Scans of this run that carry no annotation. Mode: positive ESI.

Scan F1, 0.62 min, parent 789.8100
128.044 [13] 143.072 [19] 186.076 [19] 218.103 [16] 254.837 [11] 305.955 [11] 441.214 [11] 540.011 [21] 622.031 [100] 623.029 [14]

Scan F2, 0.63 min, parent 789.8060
136.042 [7] 269.939 [7] 289.938 [10] 444.199 [7] 513.195 [7] 514.331 [7] 540.015 [15] 618.218 [8] 622.024 [100] 623.034 [22]

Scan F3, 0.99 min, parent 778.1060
157.082 [100] 158.088 [15] 175.113 [9] 223.131 [7] 248.916 [10] 284.057 [9] 380.042 [7] 610.985 [7] 682.225 [8] 712.564 [8]

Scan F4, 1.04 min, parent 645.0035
269.966 [44] 352.964 [62] 375.034 [46] 419.957 [65] 444.546 [51] 554.003 [46] 599.944 [46] 602.021 [62] 617.039 [60] 645.011 [100]

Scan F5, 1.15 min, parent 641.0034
151.017 [52] 325.847 [42] 393.969 [55] 488.994 [43] 526.693 [46] 545.988 [42] 567.119 [43] 602.035 [100] 610.305 [46] 640.999 [96]

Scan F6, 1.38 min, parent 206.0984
119.067 [9] 130.063 [7] 132.079 [6] 133.087 [7] 143.075 [16] 144.075 [6] 146.061 [24] 147.062 [8] 163.988 [6] 188.069 [100]

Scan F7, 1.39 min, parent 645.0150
143.078 [25] 396.249 [31] 435.985 [27] 500.837 [33] 517.978 [26] 543.001 [32] 567.863 [29] 641.501 [31] 643.276 [29] 645.023 [100]

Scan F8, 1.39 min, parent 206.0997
110.063 [7] 118.063 [12] 143.070 [6] 144.078 [10] 145.092 [5] 146.058 [64] 147.063 [5] 161.077 [5] 188.067 [100] 189.074 [18]

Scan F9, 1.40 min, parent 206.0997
118.066 [17] 132.080 [19] 142.061 [10] 144.078 [15] 146.057 [53] 159.089 [15] 170.060 [17] 188.069 [100] 195.036 [9] 197.962 [7]

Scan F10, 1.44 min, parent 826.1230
188.072 [51] 205.100 [26] 206.102 [10] 310.946 [10] 516.490 [10] 622.029 [100] 623.039 [25] 663.953 [10] 729.542 [11] 732.252 [10]

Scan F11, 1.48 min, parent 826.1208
188.066 [11] 205.039 [5] 205.098 [9] 206.099 [10] 413.986 [6] 463.508 [6] 621.963 [6] 622.027 [100] 623.033 [8] 664.896 [7]

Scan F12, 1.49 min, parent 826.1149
188.068 [21] 205.094 [20] 269.998 [7] 361.914 [4] 393.972 [7] 415.972 [4] 553.997 [5] 621.957 [5] 622.031 [100] 747.013 [5]

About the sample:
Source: Homo sapiens
Mass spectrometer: maXis impact HD
Study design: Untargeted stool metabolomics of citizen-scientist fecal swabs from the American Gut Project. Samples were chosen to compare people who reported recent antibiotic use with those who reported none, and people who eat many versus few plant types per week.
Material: stool (fecal swab)
Method: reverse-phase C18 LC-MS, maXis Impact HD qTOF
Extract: 90% ethanol-water
Data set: American Gut Phase 1 - Metabolomics
